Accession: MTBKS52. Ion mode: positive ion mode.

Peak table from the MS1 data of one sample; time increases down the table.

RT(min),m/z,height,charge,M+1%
17.72,584.507,2.3e1,-,-
17.72,944.802,2.1e1,-,-
17.72,644.911,2.0e1,-,-
17.72,494.462,1.7e1,-,-
17.73,637.633,4.1e1,-,-
17.73,700.657,3.8e1,-,-
17.73,682.622,3.3e1,-,-
17.73,611.619,3.3e1,-,-
17.73,730.702,3.1e1,-,-
17.73,1217.773,3.1e1,-,-
17.73,1285.754,2.7e1,-,-
17.73,773.805,2.7e1,-,-
17.73,304.973,2.3e1,-,-
17.73,531.452,2.1e1,-,-
17.73,848.859,1.6e1,-,-
17.74,1042.801,5.3e1,-,-
17.74,619.577,4.6e1,-,-
17.74,526.529,3.3e1,-,-
17.74,570.593,3.2e1,-,-
17.74,716.700,3.2e1,-,-
17.74,556.570,3.2e1,-,-
17.74,229.141,3.0e1,-,-
17.74,547.501,2.7e1,-,-
17.74,722.920,1.6e1,-,-
17.74,1106.685,1.4e1,-,-
17.75,672.633,5.5e1,-,-
17.75,588.539,5.4e1,-,-
17.75,698.664,4.1e1,-,-
17.75,615.552,4.0e1,-,-
17.75,1222.730,3.5e1,-,-
17.75,534.491,3.5e1,-,-
17.75,446.884,2.2e1,-,-
17.75,774.773,1.6e1,-,-
17.76,540.544,5.2e1,-,-
17.76,628.571,5.2e1,-,-
17.76,623.616,4.9e1,-,-
17.76,643.581,3.9e1,-,-
17.76,744.731,2.9e1,-,-
17.77,567.557,5.4e1,-,-
17.77,621.607,4.8e1,-,-
17.77,565.546,4.4e1,-,-
17.77,338.347,2.4e1,-,-
17.77,1045.775,2.1e1,-,-
17.77,681.698,2.0e1,-,-
17.78,702.675,5.1e1,-,-
17.78,642.592,4.3e1,-,-
17.78,524.515,4.1e1,-,-
17.78,670.632,3.8e1,-,-
17.78,573.508,3.6e1,-,-
17.78,586.530,3.4e1,-,-
17.78,599.514,3.3e1,-,-
17.78,508.480,2.9e1,-,-
17.78,669.600,2.9e1,-,-
17.78,542.560,2.5e1,-,-
17.78,1023.625,1.6e1,-,-
17.78,102.128,1.5e1,-,-
17.78,674.645,5.7e1,-,-
17.78,661.634,4.4e1,-,-
17.78,521.472,2.7e1,-,-
17.78,326.878,2.6e1,-,-
17.78,1113.748,2.4e1,-,-
17.78,480.451,1.5e1,-,-
17.79,686.647,4.3e1,-,-
17.79,1149.786,2.5e1,-,-
17.80,665.660,4.1e1,-,-
17.82,101.010,3.3e1,-,-
17.83,102.508,4.7e1,-,-
17.83,375.795,4.4e1,-,-
17.83,121.961,3.8e1,-,-
17.83,101.508,3.4e1,-,-
17.83,137.967,5.7e1,-,-
17.83,178.992,3.4e1,-,-
17.83,124.960,2.9e1,-,-
17.83,163.991,2.1e1,-,-
17.84,370.830,5.4e1,-,-
17.84,183.968,4.4e1,-,-
17.84,114.970,3.4e1,-,-
17.84,391.789,3.0e1,-,-
17.85,446.714,3.4e1,-,-
17.85,109.969,2.3e1,-,-
17.85,130.011,1.6e1,-,-
17.87,138.970,3.4e1,-,-
17.87,212.881,2.4e1,-,-
17.87,479.714,2.1e1,-,-
17.88,342.812,4.2e1,-,-
17.88,530.666,1.8e1,-,-
17.88,532.656,1.1e1,-,-
17.89,354.838,5.5e1,-,-
17.89,259.893,4.7e1,-,-
17.89,314.817,4.2e1,-,-
17.89,534.644,1.9e1,-,-
17.89,425.754,5.2e1,-,-
17.89,172.958,5.0e1,-,-
17.89,131.932,4.8e1,-,-
17.89,312.809,4.2e1,-,-
17.89,272.884,3.3e1,-,-
17.89,139.467,1.9e1,-,-
17.91,434.712,2.1e1,-,-
17.91,117.934,2.1e1,-,-
17.92,270.889,4.9e1,-,-
17.92,453.779,3.2e1,-,-
17.92,163.996,2.2e1,-,-
17.92,137.991,2.1e1,-,-
17.92,475.722,1.6e1,-,-
17.93,156.969,4.9e1,-,-
17.93,145.932,4.2e1,-,-
17.93,184.980,4.1e1,-,-
17.93,408.790,3.3e1,-,-
17.93,304.891,2.8e1,-,-
17.93,109.020,1.8e1,-,-
17.94,126.968,3.2e1,-,-
17.94,262.859,3.1e1,-,-
17.94,115.964,4.0e1,-,-
17.94,260.876,2.8e1,-,-
17.95,414.744,3.4e1,-,-
17.96,110.520,3.0e1,-,-
17.96,293.847,2.5e1,-,-
17.96,276.887,1.6e1,-,-
17.97,236.946,3.4e1,-,-
17.97,163.989,2.1e1,-,-
17.97,172.959,1.5e1,-,-
17.97,134.478,1.3e1,-,-
17.98,305.863,4.9e1,-,-
17.98,500.751,2.3e1,-,-
17.98,191.933,1.4e1,-,-
17.99,426.851,1.9e1,-,-
18.00,185.920,2.2e1,-,-
18.00,225.898,1.7e1,-,-
18.00,459.733,1.3e1,-,-
18.00,153.983,1.2e1,-,-
18.00,424.775,1.1e1,-,-
18.00,131.972,3.1e1,-,-
18.00,117.936,2.7e1,-,-
18.00,235.948,1.7e1,-,-
18.00,223.907,1.7e1,-,-
18.01,146.974,1.8e1,-,-
18.01,129.955,1.6e1,-,-
18.01,654.641,1.3e1,-,-
18.02,387.817,1.8e1,-,-
18.02,351.869,1.8e1,-,-
18.02,537.714,1.5e1,-,-
18.03,386.832,3.6e1,-,-
18.03,144.986,3.0e1,-,-
18.03,133.971,2.4e1,-,-
18.03,127.457,2.3e1,-,-
18.04,125.469,2.6e1,-,-
18.04,486.759,1.3e1,-,-
18.04,127.969,1.1e1,-,-
18.04,132.972,1.1e1,-,-
18.05,310.853,5.5e1,-,-
18.05,139.966,4.7e1,-,-
18.05,309.846,3.2e1,-,-
18.05,305.868,5.5e1,-,-
18.05,165.449,4.9e1,-,-
18.05,191.929,1.5e1,-,-
18.05,173.952,1.3e1,-,-
18.05,134.476,1.2e1,-,-
18.06,338.842,4.6e1,-,-
18.06,260.874,1.9e1,-,-
18.07,185.962,4.0e1,2,21
18.07,275.887,3.6e1,-,-
18.08,126.966,2.1e1,-,-
18.08,140.965,2.0e1,-,-
18.08,109.020,1.2e1,-,-
18.08,206.435,1.2e1,-,-
18.09,159.968,5.1e1,-,-
18.09,332.885,1.1e1,-,-
18.10,414.742,5.4e1,-,-
18.10,385.820,3.9e1,-,-
18.10,145.935,3.0e1,-,-
18.10,133.975,1.9e1,-,-
18.10,578.644,1.2e1,-,-
18.11,607.654,1.3e1,-,-
18.12,143.962,3.5e1,-,-
18.12,386.828,2.3e1,-,-
18.12,416.745,1.1e1,-,-
18.13,310.846,5.2e1,-,-
18.13,131.974,2.0e1,-,-
18.14,183.983,1.6e1,-,-
18.15,338.847,3.7e1,-,-
18.15,263.863,3.3e1,-,-
18.15,336.857,1.8e1,-,-
18.16,415.745,2.0e1,-,-
18.16,235.949,1.3e1,-,-
18.16,131.929,1.3e1,-,-
18.16,415.756,2.2e1,-,-
18.17,412.755,1.8e1,-,-
18.17,295.841,1.2e1,-,-
18.18,304.886,2.2e1,-,-
18.18,288.895,1.2e1,-,-
18.19,310.851,4.1e1,-,-
18.19,140.955,1.7e1,-,-
18.19,117.963,1.1e1,-,-
18.20,276.897,2.2e1,-,-
18.20,126.965,1.7e1,-,-
18.20,285.886,1.4e1,-,-
18.21,410.775,2.3e1,1,39
18.21,453.770,2.0e1,-,-
18.21,562.661,1.2e1,-,-
18.21,275.891,2.9e1,-,-
